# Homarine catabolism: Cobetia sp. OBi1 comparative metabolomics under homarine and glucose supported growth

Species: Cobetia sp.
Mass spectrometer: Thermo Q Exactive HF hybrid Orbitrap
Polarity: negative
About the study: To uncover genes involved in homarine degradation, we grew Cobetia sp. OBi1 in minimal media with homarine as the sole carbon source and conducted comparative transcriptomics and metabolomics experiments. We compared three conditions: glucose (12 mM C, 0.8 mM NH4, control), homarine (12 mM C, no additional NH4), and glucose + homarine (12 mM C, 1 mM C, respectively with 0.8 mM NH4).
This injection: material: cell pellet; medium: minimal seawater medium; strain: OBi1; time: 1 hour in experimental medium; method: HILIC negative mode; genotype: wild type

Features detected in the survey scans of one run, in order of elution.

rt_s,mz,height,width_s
327,138.066,9.5e4,8
327,66.009,9.2e4,11
327,134.071,8.9e4,9
327,93.008,8.9e4,8
327,76.003,8.8e4,5
327,69.008,8.4e4,7
327,67.029,6.9e4,10
327,162.067,6.9e4,24
327,135.067,6.8e4,16
327,121.040,6.6e4,17
327,108.019,6.2e4,14
327,84.019,4.5e4,9
327,161.082,4.5e4,14
327,104.024,4.4e4,6
327,184.063,4.0e4,23
327,294.180,2.8e4,28
328,81.045,2.1e5,13
328,139.051,2.8e4,8
329,94.962,4.6e4,100
329,212.017,4.3e4,16
330,227.282,4.1e4,24
330,326.188,3.0e4,73
330,312.172,2.9e4,14
331,178.070,4.3e4,24
331,173.046,3.4e4,24
331,61.036,5.0e4,21
331,257.240,3.1e4,5
331,126.055,2.9e4,5
332,180.030,1.2e5,29
332,144.975,9.2e4,54
332,108.039,3.4e4,10
333,169.098,1.5e5,62
333,269.091,1.1e5,34
333,265.158,4.0e4,67
334,247.109,1.6e5,23
334,137.037,7.7e4,25
334,403.064,6.2e4,26
334,199.044,5.3e4,27
334,199.051,3.8e4,17
334,90.034,3.7e4,29
334,273.089,3.4e4,20
334,139.975,3.3e4,41
335,323.160,2.9e4,22
335,103.998,2.8e4,13
335,88.987,2.7e4,16
336,92.024,2.7e5,6
336,145.051,2.1e5,6
336,130.040,1.3e5,6
336,133.051,1.3e5,6
336,131.035,1.2e5,4
336,150.066,9.9e4,7
336,147.067,9.7e4,6
337,185.108,2.1e5,22
337,91.039,1.9e5,22
337,138.044,8.4e4,25
337,176.032,5.6e4,37
338,201.103,1.4e5,23
338,232.117,4.1e4,24
338,558.659,3.1e4,32
338,746.232,3.0e4,20
338,609.184,2.9e4,9
339,188.038,8.8e4,28
339,61.002,8.6e4,6
339,94.029,8.6e4,46
339,219.114,5.0e4,20
339,203.119,3.8e4,23
339,108.044,3.1e4,55
340,325.087,8.6e4,25
340,335.089,8.3e4,19
340,366.146,5.9e4,23
340,232.028,3.7e4,29
340,186.111,3.2e4,17
340,170.084,2.1e5,21
340,125.899,8.8e4,24
340,239.140,8.2e4,220
340,440.187,8.0e4,33
340,215.083,4.7e4,27
341,270.125,5.6e4,21
341,61.027,3.8e4,7
342,136.069,2.8e4,14
342,248.582,2.8e4,31
343,135.944,2.2e5,72
343,322.157,1.3e5,24
343,93.053,7.9e4,27
343,380.111,3.2e4,19
344,154.050,1.2e5,26
344,138.046,5.7e4,23
344,171.102,2.7e4,34
345,140.985,1.0e5,95
345,152.035,6.3e4,45
346,227.284,3.4e4,13
348,145.051,1.6e5,5
348,133.051,1.5e5,5
348,118.040,1.1e5,4
348,147.067,9.4e4,4
348,107.037,3.0e4,5
348,162.078,2.7e4,7
350,134.046,1.4e5,19
350,269.249,2.8e4,20
350,244.066,2.0e5,30
